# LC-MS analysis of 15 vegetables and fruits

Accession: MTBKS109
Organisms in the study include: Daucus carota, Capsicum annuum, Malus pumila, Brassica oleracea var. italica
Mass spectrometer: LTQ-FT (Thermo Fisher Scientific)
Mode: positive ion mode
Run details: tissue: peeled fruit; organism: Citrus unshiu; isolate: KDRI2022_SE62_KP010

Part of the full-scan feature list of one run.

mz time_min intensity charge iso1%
321.117 30.56 2.3e4 - -
193.069 30.56 8.0e3 - -
326.207 30.63 2.8e4 - -
303.104 30.63 1.9e4 - -
319.078 30.69 2.7e4 - -
232.027 30.69 2.0e4 - -
381.102 30.76 1.0e5 - -
277.092 30.76 9.1e4 - -
465.100 30.76 6.6e4 - -
449.126 30.76 5.6e4 - -
589.197 30.76 5.4e4 - -
629.280 30.76 4.2e4 - -
875.261 30.76 3.9e4 - -
472.202 30.76 3.8e4 - -
326.181 30.76 3.2e4 - -
497.113 30.76 2.8e4 - -
562.947 30.76 2.1e4 - -
163.060 30.76 1.5e4 - -
613.692 30.81 3.3e4 - -
359.228 30.81 2.6e4 - -
233.149 30.81 2.2e4 - -
504.190 30.87 1.0e5 - -
522.199 30.87 2.4e4 - -
427.145 31.01 6.8e4 - -
614.740 31.01 6.4e4 - -
249.060 31.01 4.6e4 - -
373.075 31.01 2.6e4 - -
964.823 31.08 4.7e4 - -
499.218 31.14 1.1e5 - -
302.207 31.14 9.4e4 - -
747.088 31.22 5.2e4 - -
674.483 31.22 4.6e4 - -
229.154 31.29 9.6e4 - -
195.087 31.29 2.2e4 - -
212.092 31.36 1.6e4 - -
261.144 31.44 1.0e5 - -
964.830 31.44 3.6e4 - -
247.129 31.44 2.3e4 - -
670.703 31.44 2.2e4 - -
967.428 31.50 2.8e4 - -
750.980 31.50 1.6e4 - -
332.133 31.58 6.0e4 - -
613.175 31.65 7.8e4 - -
750.988 31.65 1.6e4 - -
314.105 31.74 7.7e4 - -
748.643 31.74 4.3e4 - -
254.103 31.74 1.8e4 - -
583.307 31.83 3.0e4 - -
389.204 31.83 2.3e4 - -
846.073 31.83 2.1e4 - -
290.171 31.83 2.0e4 - -
332.217 31.89 4.4e4 - -
554.164 31.89 2.2e4 - -
467.201 31.96 9.3e4 - -
373.076 31.96 6.3e4 - -
348.176 31.96 2.6e4 - -
314.207 31.96 2.1e4 - -
288.192 31.96 1.9e4 - -
361.110 31.96 1.8e4 - -
614.042 31.96 1.2e4 - -
321.117 32.03 7.2e4 - -
356.155 32.03 5.2e4 - -
339.128 32.03 4.3e4 - -
377.084 32.03 3.3e4 - -
567.277 32.09 3.1e4 - -
518.181 32.09 2.9e4 - -
302.207 32.19 5.5e4 - -
611.604 32.19 2.2e4 - -
254.102 32.19 1.4e4 - -
716.318 32.28 3.5e4 - -
919.269 32.38 6.6e4 - -
581.290 32.38 5.1e4 - -
597.182 32.38 3.5e4 - -
510.158 32.38 2.1e4 - -
749.423 32.38 1.5e4 - -
374.229 32.44 3.3e4 - -
307.102 32.44 2.3e4 - -
360.152 32.44 1.2e4 - -
474.172 32.50 1.1e5 1 27
370.170 32.50 4.0e4 - -
613.172 32.50 3.8e4 - -
335.133 32.50 3.0e4 - -
492.189 32.57 4.5e4 - -
467.202 32.62 6.9e4 - -
554.269 32.62 2.7e4 - -
649.261 32.69 5.0e4 - -
342.175 32.69 3.9e4 - -
145.049 32.69 1.6e4 - -
513.196 32.75 4.0e4 - -
964.825 32.75 3.6e4 - -
304.187 32.75 2.7e4 - -
747.860 32.75 1.9e4 - -
352.188 32.82 2.2e4 - -
376.171 32.88 9.4e4 - -
221.065 32.88 3.5e4 - -
670.712 32.88 2.1e4 - -
415.255 32.96 2.4e4 - -
613.691 32.96 2.1e4 - -
289.092 32.96 1.5e4 - -
359.228 32.96 1.4e4 - -
